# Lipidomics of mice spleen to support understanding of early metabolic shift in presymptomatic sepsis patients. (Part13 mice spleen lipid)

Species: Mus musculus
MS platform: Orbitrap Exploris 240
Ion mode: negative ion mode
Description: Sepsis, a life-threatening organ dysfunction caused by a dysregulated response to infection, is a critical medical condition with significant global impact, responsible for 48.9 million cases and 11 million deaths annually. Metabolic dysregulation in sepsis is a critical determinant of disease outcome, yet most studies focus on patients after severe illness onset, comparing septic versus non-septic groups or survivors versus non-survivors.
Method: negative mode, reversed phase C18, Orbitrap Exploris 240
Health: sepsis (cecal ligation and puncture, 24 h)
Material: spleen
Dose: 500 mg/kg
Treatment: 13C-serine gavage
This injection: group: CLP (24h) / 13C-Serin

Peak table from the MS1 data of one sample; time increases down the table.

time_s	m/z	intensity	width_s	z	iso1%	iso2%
760	341.049	2.7e5	152	-	-	-
762	1062.066	1.3e5	9	1	59	53
764	502.859	1.2e5	150	-	-	-
766	778.574	1.6e5	13	-	-	-
767	570.847	1.3e5	75	-	-	-
767	1014.199	9.6e5	11	1	55	25
767	1003.170	9.3e5	12	1	67	-
767	1001.171	7.8e5	12	1	98	-
767	1028.191	6.0e5	12	-	-	-
767	1092.058	6.0e5	11	1	78	63
767	1084.168	3.9e5	12	1	51	26
767	1032.188	1.8e5	10	-	-	-
767	1007.166	1.7e5	12	1	42	-
768	1090.060	4.1e5	10	1	96	-
768	894.156	2.4e5	14	-	-	-
768	1100.089	7.9e5	11	1	102	-
768	205.840	5.9e5	25	-	-	-
768	239.949	3.4e5	3	-	-	-
768	225.897	3.2e5	3	-	-	-
768	1105.084	2.7e5	9	1	52	28
768	231.918	2.2e5	13	-	-	-
768	1110.118	2.2e5	9	1	97	-
768	231.932	1.6e5	3	-	-	-
768	241.946	1.4e5	3	-	-	-
768	227.894	1.2e5	3	-	-	-
768	352.854	1.2e5	3	-	-	-
770	1029.192	5.1e5	12	-	-	-
770	930.545	1.2e5	10	1	50	-
770	797.579	1.2e5	13	-	-	-
770	1005.168	4.2e5	12	1	60	-
770	862.557	2.9e5	13	1	58	-
770	1024.178	1.8e5	10	-	-	-
771	304.914	7.3e5	242	-	-	-
771	924.528	2.0e5	13	1	58	-
772	992.515	1.3e5	12	1	61	21
774	221.889	1.5e5	29	-	-	-
780	610.541	5.3e5	12	1	44	13
780	600.513	2.0e5	11	-	-	-
780	627.532	1.5e5	12	1	53	-
782	908.638	1.9e5	12	1	57	-
782	882.622	1.7e5	11	1	52	-
783	1055.091	1.6e5	7	1	88	-
784	1090.060	5.2e5	7	1	87	-
784	1057.091	2.1e5	5	1	51	67
784	1024.177	1.9e5	7	-	-	-
784	1037.196	1.5e5	6	1	68	80
784	294.885	1.2e5	123	-	-	-
784	1092.058	7.0e5	7	1	83	62
784	1110.118	3.9e5	8	1	92	88
784	1162.052	3.1e5	6	1	65	45
784	859.625	2.9e5	10	-	-	-
784	1152.019	2.7e5	6	1	74	71
784	1151.021	2.0e5	5	-	-	-
784	1150.021	1.7e5	7	-	-	-
784	1138.066	1.3e5	8	1	78	82
784	1129.171	1.1e5	6	1	51	-
785	718.539	2.3e5	6	1	47	-
785	728.559	2.3e5	7	1	52	-
785	1160.052	2.1e5	7	1	104	-
785	1090.154	1.9e5	6	-	-	-
786	1088.155	2.5e5	8	-	-	-
786	1062.139	3.3e5	8	-	-	-
786	1065.136	2.5e5	8	-	-	-
787	1231.200	3.1e5	6	1	68	47
787	1229.205	2.1e5	6	-	-	-
787	297.869	1.1e5	30	-	-	-
788	1179.205	1.9e5	4	1	75	64
788	607.328	1.2e5	9	1	40	-
788	917.185	1.9e5	3	-	-	-
789	339.200	2.9e5	25	-	-	-
789	938.108	1.7e5	3	-	-	-
790	1216.104	4.7e5	6	1	75	99
790	1237.142	2.8e5	4	-	-	-
790	683.172	2.2e5	3	-	-	-
790	1212.158	1.5e5	2	-	-	-
790	1146.094	1.2e5	5	-	-	-
790	777.562	5.6e5	3	1	26	-
790	1201.192	5.1e5	6	-	-	-
790	1203.134	4.2e5	7	-	-	-
790	868.646	3.7e5	6	-	-	-
790	1241.142	3.5e5	7	-	-	-
791	203.074	8.6e5	4	-	-	-
791	858.622	5.4e5	14	-	-	-
791	1212.264	4.6e5	4	1	65	-
791	298.047	4.0e5	5	-	-	-
792	752.559	6.9e5	4	1	42	-
792	1155.187	5.7e5	5	-	-	-
792	1145.158	4.2e5	5	-	-	-
792	201.071	4.0e5	5	-	-	-
792	877.211	3.7e5	3	-	-	-
792	1227.149	3.1e5	5	-	-	-
792	1238.143	4.1e5	6	1	105	-
792	288.936	3.8e5	5	-	-	-
792	826.642	3.0e5	4	-	-	-
792	983.115	2.7e5	5	-	-	-
792	1211.265	2.6e5	5	-	-	-
793	880.529	5.7e5	5	-	-	-
793	1061.139	5.7e5	10	-	-	-
793	1230.207	5.3e5	5	-	-	-
793	874.512	4.9e5	6	-	-	-
793	637.560	3.5e5	3	-	-	-
793	921.148	2.8e5	3	-	-	-
793	1151.186	2.6e5	6	-	-	-
793	1085.221	6.3e5	3	1	57	-
793	936.111	4.7e5	5	1	90	-
793	636.557	4.5e5	5	-	-	-
793	953.121	2.9e5	6	-	-	-
793	981.117	2.7e5	5	-	-	-
794	1084.182	2.6e5	6	-	-	-
795	991.204	3.6e5	3	1	95	91
795	1002.102	2.2e5	3	1	60	-
795	1010.130	2.0e5	4	-	-	-
795	1112.117	1.8e5	5	-	-	-
795	898.153	1.6e5	5	-	-	-
795	1001.104	1.6e5	3	-	-	-
795	1012.134	1.6e5	3	-	-	-
795	662.573	4.7e5	4	1	48	-
795	764.559	4.0e5	4	1	45	-
795	256.955	2.6e5	18	-	-	-
795	210.950	2.5e5	19	-	-	-
795	1102.095	2.4e5	3	-	-	-
795	341.049	1.8e5	19	-	-	-
795	653.546	1.6e5	3	-	-	-
796	1381.857	6.1e5	5	1	91	39
796	1089.126	4.0e5	6	-	-	-
796	1201.115	3.0e5	2	1	78	-
796	1211.157	3.0e5	10	1	77	-
796	679.562	1.6e5	3	-	-	-
797	843.660	6.1e5	5	1	50	-
797	493.242	3.6e5	15	-	-	-
797	1213.155	3.4e5	15	-	-	-
797	1371.828	1.3e5	3	-	-	-
797	1172.086	1.1e5	3	-	-	-
797	1161.218	6.8e5	4	1	104	97
797	1221.189	2.3e5	5	1	122	-
797	1355.842	2.1e5	4	1	97	-
797	492.109	1.3e5	7	-	-	-
797	847.566	1.3e5	4	-	-	-
798	857.675	7.5e5	5	1	73	20
798	794.569	5.3e5	5	1	52	-
798	820.585	5.1e5	5	1	45	-
798	817.644	4.3e5	5	1	53	22
798	949.163	2.7e5	7	1	74	81
798	1041.202	1.9e5	7	1	86	-
798	225.897	1.3e5	8	-	-	-
798	1092.057	1.2e5	4	-	-	-
798	343.995	1.2e5	8	-	-	-
799	770.570	7.5e5	8	1	42	14
799	971.190	6.1e5	4	1	39	-
799	1291.169	5.8e5	14	1	79	51
799	880.141	4.4e5	3	-	-	-
799	869.646	3.7e5	4	-	-	-
799	1032.191	3.6e5	3	1	58	-
799	988.633	1.7e5	3	-	-	-
799	1100.090	1.7e5	5	-	-	-
799	1040.212	1.6e5	4	-	-	-
799	1295.162	1.5e5	5	-	-	-
799	512.166	1.2e5	8	-	-	-
799	842.628	7.7e5	5	1	42	40
799	1289.171	4.4e5	15	-	-	-
799	920.643	4.1e5	5	1	65	34
799	239.949	1.4e5	6	-	-	-
800	502.138	1.8e5	18	1	42	-
800	805.593	1.8e5	4	-	-	-
801	219.845	3.1e5	19	-	-	-
801	221.843	2.1e5	21	-	-	-
801	607.328	1.6e5	18	-	-	-
801	508.876	1.5e5	14	-	-	-
801	494.106	1.2e5	7	-	-	-
801	688.588	6.9e5	4	1	48	-
801	678.559	2.4e5	3	-	-	-
801	299.002	2.3e5	14	-	-	-
801	705.578	2.0e5	3	-	-	-
801	215.868	1.5e5	8	-	-	-
801	796.585	1.5e5	10	-	-	-
801	680.558	1.1e5	3	-	-	-
802	1294.162	2.4e5	17	-	-	-
802	1099.194	1.9e5	5	-	-	-
802	205.840	1.6e5	15	-	-	-
802	226.966	1.3e5	9	-	-	-
803	1183.202	2.1e5	10	-	-	-
803	1237.148	2.0e5	16	-	-	-
803	1290.172	5.0e5	16	-	-	-
803	1252.103	2.3e5	6	-	-	-
803	612.557	1.6e5	3	-	-	-
804	1120.207	7.5e5	7	-	-	-
804	1162.053	6.2e5	5	1	79	62
804	1161.220	5.7e5	3	1	84	-
804	1160.055	5.0e5	6	1	91	-
804	609.557	3.8e5	8	1	48	-
804	1164.216	3.3e5	5	-	-	-
804	1238.164	2.8e5	20	-	-	-
804	1151.026	2.2e5	4	1	115	102
804	1159.164	2.0e5	8	-	-	-
804	1251.105	1.7e5	6	-	-	-
804	1150.024	1.6e5	6	-	-	-
804	599.528	1.4e5	9	-	-	-
804	616.224	1.4e5	18	-	-	-
804	626.548	1.4e5	7	-	-	-
804	677.544	1.2e5	5	-	-	-
804	492.361	1.1e5	14	-	-	-
805	1233.200	6.3e5	12	-	-	-
805	1180.205	5.4e5	10	1	72	-
805	1170.083	3.5e5	5	1	95	91
805	1214.155	2.4e5	14	-	-	-
805	1097.157	2.1e5	4	1	99	110
805	846.608	1.9e5	4	-	-	-
805	1117.057	1.8e5	6	-	-	-
805	1140.077	1.5e5	8	-	-	-
805	792.612	7.4e5	6	1	61	-
805	914.550	4.5e5	4	1	50	-
805	908.533	4.3e5	3	1	29	-
805	953.124	4.1e5	4	1	94	95
805	1084.146	4.0e5	5	-	-	-
805	843.660	3.5e5	3	-	-	-
805	221.025	3.1e5	21	-	-	-
805	1093.151	3.1e5	6	1	77	-
805	976.519	2.9e5	5	1	41	-
805	828.590	2.7e5	3	-	-	-
805	836.534	2.5e5	3	-	-	-
805	1122.205	1.8e5	5	-	-	-
805	1236.151	1.8e5	14	-	-	-
805	860.599	1.7e5	6	-	-	-
805	805.590	1.4e5	3	-	-	-
805	982.537	1.2e5	3	-	-	-
806	818.628	2.9e5	8	-	-	-
806	870.563	2.4e5	3	-	-	-
806	1239.167	2.3e5	12	-	-	-
806	1224.182	2.3e5	6	-	-	-
806	1241.169	2.2e5	15	-	-	-
806	1101.164	1.7e5	4	-	-	-
806	746.137	1.4e5	3	-	-	-
806	745.137	1.4e5	3	-	-	-
806	943.204	1.3e5	3	-	-	-
806	1019.221	7.8e5	4	1	100	89
806	941.204	1.7e5	3	-	-	-
806	263.889	1.3e5	5	-	-	-
806	1251.195	1.3e5	3	-	-	-
807	995.260	5.7e5	3	1	95	69
807	910.653	3.7e5	5	1	79	-
808	1178.776	3.9e5	3	1	57	-
808	819.631	1.8e5	6	-	-	-
808	207.837	1.6e5	16	-	-	-
808	261.892	1.5e5	15	-	-	-
808	692.340	6.0e5	3	1	37	-
809	1206.101	3.1e5	3	1	76	-
810	1153.187	9.4e5	5	1	82	-
810	1090.059	9.2e5	4	1	109	-
810	1024.177	8.7e5	5	-	-	-
810	1152.189	7.7e5	6	-	-	-
810	1151.190	6.4e5	11	-	-	-
810	1156.183	3.7e5	5	-	-	-
810	1057.089	3.5e5	3	1	67	-
810	310.931	3.4e5	21	-	-	-
810	1215.147	2.9e5	12	1	109	-
810	624.557	2.8e5	3	-	-	-
810	1125.174	2.2e5	5	1	101	93
810	1097.208	2.0e5	11	-	-	-
810	1037.195	7.4e5	3	1	86	61
810	896.154	5.8e5	3	-	-	-
810	242.943	5.6e5	73	-	-	-
810	1100.181	3.9e5	4	-	-	-
810	446.905	2.3e5	19	-	-	-
810	1158.176	2.2e5	16	-	-	-
810	1055.091	2.1e5	8	-	-	-
810	300.902	1.7e5	9	-	-	-
811	894.658	3.4e5	5	-	-	-
811	702.544	3.0e5	5	-	-	-
811	1381.220	1.3e5	6	-	-	-
812	868.644	3.6e5	4	1	44	-
812	848.578	2.3e5	3	-	-	-
812	1041.123	8.0e5	3	1	100	71
812	1040.121	7.0e5	3	-	-	-
812	1032.091	6.2e5	3	-	-	-
812	1031.094	4.7e5	3	-	-	-
812	833.188	4.2e5	3	1	75	77
812	964.211	4.1e5	3	-	-	-
812	1034.091	3.8e5	3	-	-	-
812	1265.229	2.6e5	3	1	84	87
814	1108.120	3.6e5	3	1	76	-
814	796.546	3.4e5	3	-	-	-
814	378.918	3.4e5	10	-	-	-
814	248.960	3.0e5	10	-	-	-
814	1118.143	7.5e5	2	-	-	-
814	1128.174	6.8e5	3	1	102	-
814	949.163	4.2e5	4	1	60	-
815	1180.195	4.8e5	5	-	-	-
815	872.683	4.0e5	3	-	-	-
815	921.151	3.7e5	5	1	76	-
816	1254.148	9.7e5	9	1	89	69
816	1071.167	4.9e5	5	1	89	105
816	1268.171	4.7e5	5	-	-	-
816	942.649	4.2e5	4	-	-	-
816	1122.206	3.8e5	7	-	-	-
816	983.618	2.1e5	5	-	-	-
817	1199.288	9.3e5	4	-	-	-
817	987.632	7.9e5	5	1	68	-
817	915.633	5.8e5	6	1	45	43
817	203.074	5.3e5	6	-	-	-
817	1222.183	4.7e5	3	-	-	-
817	1286.281	3.8e5	3	1	100	-
817	846.563	3.7e5	5	-	-	-
817	941.637	3.4e5	4	-	-	-
817	1009.623	2.8e5	5	-	-	-
817	1221.182	2.4e5	6	-	-	-
818	993.649	9.7e5	5	1	76	-
818	1016.726	7.9e5	3	1	66	-
818	877.214	5.3e5	3	1	76	83
818	874.664	4.8e5	5	1	58	-
818	1055.620	4.2e5	5	1	79	-
818	201.071	3.7e5	5	-	-	-
818	1301.168	3.7e5	3	-	-	-
818	1325.190	3.6e5	6	1	66	-
818	491.359	3.2e5	22	-	-	-
818	1061.637	3.2e5	6	-	-	-
818	1303.170	3.0e5	3	-	-	-
818	909.636	2.5e5	5	-	-	-
818	833.189	2.0e5	3	-	-	-
819	907.228	8.4e5	5	-	-	-
819	860.638	6.6e5	6	1	60	-
819	862.183	6.3e5	3	1	78	42
819	834.622	3.4e5	5	1	79	-
819	961.616	2.6e5	3	-	-	-
819	889.619	2.2e5	3	-	-	-
819	1099.197	9.6e5	5	1	76	52
819	1097.201	6.7e5	5	1	109	-
819	1253.149	6.2e5	10	-	-	-
819	861.183	6.0e5	3	-	-	-
819	1022.220	5.4e5	5	-	-	-
819	1257.145	4.4e5	9	1	74	-
819	1157.178	2.7e5	23	-	-	-
819	936.111	2.0e5	4	1	94	-
819	640.128	1.9e5	3	-	-	-
819	1183.195	1.7e5	4	-	-	-
820	1153.188	9.4e5	5	-	-	-
820	1009.131	3.0e5	3	1	82	-
820	1012.130	2.0e5	2	-	-	-
820	1215.154	1.5e5	7	-	-	-
821	1161.226	7.8e5	5	1	91	-
821	221.025	2.7e5	26	-	-	-
821	730.575	2.7e5	5	1	52	-
821	1181.196	2.7e5	5	-	-	-
821	657.512	2.6e5	3	-	-	-
821	729.474	2.6e5	3	-	-	-
821	738.369	1.9e5	3	-	-	-
821	1160.239	5.2e5	3	-	-	-
821	1159.238	4.3e5	3	-	-	-
821	728.341	2.5e5	3	1	33	80
821	1227.218	2.1e5	5	1	118	-
821	343.994	1.5e5	15	-	-	-
821	1259.143	1.1e5	5	-	-	-
821	225.897	1.1e5	14	-	-	-
822	1278.098	6.9e5	6	1	98	86
822	1277.095	4.5e5	6	-	-	-
822	886.654	3.3e5	6	1	45	-
822	210.950	2.1e5	16	-	-	-
822	256.955	1.7e5	16	-	-	-
822	1239.161	1.4e5	5	1	101	-
822	341.049	1.4e5	14	-	-	-
823	780.591	6.3e5	5	1	43	-
823	1214.160	1.4e5	5	-	-	-
823	883.690	1.2e5	3	-	-	-
823	754.575	3.4e5	12	1	49	-
823	219.845	2.3e5	14	-	-	-
823	1293.166	1.5e5	7	-	-	-
824	769.622	2.0e5	4	1	57	-
825	1076.117	7.0e5	3	1	70	59
825	1065.222	6.2e5	3	1	101	101
825	1074.115	4.5e5	3	1	79	-
825	1084.148	3.2e5	3	-	-	-
825	1205.058	1.7e5	3	1	117	-
825	1066.089	1.6e5	3	1	92	87
825	1296.107	1.4e5	4	1	84	70
825	1449.970	1.2e5	3	-	-	-
825	936.669	3.4e5	5	1	51	-
825	1427.118	1.3e5	11	-	-	-
826	1040.123	7.0e5	4	1	76	95
826	964.211	3.9e5	5	-	-	-
826	1050.151	3.6e5	5	1	96	84
826	1032.091	2.7e5	4	1	76	56
826	715.573	2.1e5	4	-	-	-
826	1030.092	2.1e5	3	1	77	-
826	661.110	1.9e5	4	1	50	-
826	910.654	1.8e5	5	1	65	-
826	1380.221	1.3e5	14	-	-	-
826	1174.199	1.3e5	8	-	-	-
826	1086.217	1.2e5	3	-	-	-
827	1152.189	7.4e5	4	-	-	-
827	1180.206	3.9e5	4	1	66	-
827	977.231	3.6e5	4	1	95	90
827	521.082	3.4e5	5	1	49	32
827	1234.203	2.7e5	5	-	-	-
827	862.184	2.1e5	4	-	-	-
827	1071.167	2.0e5	3	-	-	-
827	297.153	1.7e5	441	-	-	-
827	1073.168	1.6e5	4	-	-	-
827	1192.099	1.5e5	4	-	-	-
827	1398.032	1.2e5	7	-	-	-
827	1214.138	1.2e5	3	-	-	-
827	861.183	2.4e5	4	-	-	-
